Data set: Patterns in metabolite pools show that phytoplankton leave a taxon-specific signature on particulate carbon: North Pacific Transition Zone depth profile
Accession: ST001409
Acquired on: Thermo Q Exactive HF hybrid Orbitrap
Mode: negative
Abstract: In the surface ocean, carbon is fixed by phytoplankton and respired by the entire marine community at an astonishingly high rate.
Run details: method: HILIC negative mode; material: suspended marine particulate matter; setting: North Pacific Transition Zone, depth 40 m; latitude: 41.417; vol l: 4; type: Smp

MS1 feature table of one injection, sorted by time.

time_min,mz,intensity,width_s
11.22,95.975,1.0e5,5
11.22,350.032,8.7e4,7
11.22,157.015,8.5e4,6
11.22,93.045,7.1e4,12
11.23,176.817,2.8e5,31
11.23,180.813,2.1e5,21
11.25,146.045,8.9e4,5
11.25,196.054,4.9e4,4
11.26,96.951,1.2e5,14
11.28,60.974,1.1e5,15
11.28,199.170,1.0e5,12
11.28,173.045,8.2e4,21
11.29,112.998,8.4e4,9
11.31,165.040,3.7e5,25
11.31,215.056,6.6e4,5
11.32,210.932,1.1e5,14
11.32,222.791,8.8e4,26
11.34,178.815,4.6e5,25
11.34,61.017,3.9e5,5
11.34,60.974,9.3e4,9
11.34,224.013,8.2e4,9
11.35,346.057,2.1e5,9
11.35,96.987,7.6e4,20
11.37,215.781,1.6e5,19
11.38,227.560,1.5e5,17
11.38,135.944,1.2e5,24
11.41,168.050,9.7e4,41
11.41,96.723,8.2e4,11
11.41,191.067,5.0e4,7
11.43,181.966,2.8e5,19
11.43,60.957,2.5e5,17
11.43,213.784,2.1e5,10
11.43,330.062,1.5e5,9
11.45,161.045,1.2e5,30
11.45,183.963,1.2e5,18
11.45,211.786,9.8e4,19
11.45,273.000,8.6e4,9
11.46,173.828,2.0e5,22
11.46,134.035,1.5e5,24
11.46,124.051,1.4e5,9
11.46,143.071,1.1e5,16
11.46,215.056,9.7e4,7
11.48,60.974,1.6e5,19
11.48,418.002,8.1e4,12
11.48,411.984,7.4e4,12
11.49,145.051,2.7e5,6
11.49,136.051,1.3e5,18
11.49,167.057,1.1e5,24
11.49,125.005,1.1e5,19
11.51,83.024,4.5e5,8
11.51,107.035,4.4e5,15
11.51,61.027,2.1e5,28
11.51,91.029,1.9e5,10
11.51,163.062,1.8e5,10
11.51,148.051,1.6e5,7
11.51,92.024,1.6e5,9
11.51,107.024,1.2e5,6
11.51,98.024,1.1e5,9
11.51,81.045,1.0e5,10
11.51,95.024,1.0e5,12
11.51,82.040,9.0e4,4
11.51,404.560,8.7e4,23
11.51,162.893,8.5e4,9
11.51,122.035,8.2e4,9
11.51,110.035,8.0e4,8
11.52,136.891,3.0e5,5
11.52,159.066,1.1e5,13
11.54,100.970,2.4e5,44
11.54,499.053,1.6e5,16
11.55,79.956,4.4e5,19
11.55,301.105,1.7e5,8
11.55,126.011,1.4e5,17
11.55,96.951,8.1e4,13
11.57,335.096,2.7e5,23
11.57,138.032,2.1e5,8
11.57,245.115,1.3e5,12
11.57,72.992,1.2e5,60
11.59,125.006,1.5e5,14
11.59,227.559,1.4e5,4
11.59,140.071,8.4e4,8
11.62,251.018,9.7e4,15
11.63,120.056,1.2e5,23
11.63,88.003,1.0e5,24
11.63,105.045,1.0e5,8
11.63,186.078,9.1e4,9
11.63,91.039,7.4e4,5
11.65,222.792,5.8e4,6
11.66,321.050,3.9e5,9
11.66,101.035,9.8e4,12
11.68,60.870,4.2e5,5
11.68,435.074,2.8e5,12
11.68,352.147,2.7e5,10
11.68,350.868,1.2e5,17
11.68,148.051,1.1e5,8
11.68,270.077,1.1e5,8
11.68,603.180,1.1e5,6
11.68,416.146,7.8e4,4
11.69,61.017,4.9e5,6
11.69,116.934,4.6e5,46
11.69,132.056,3.5e5,6
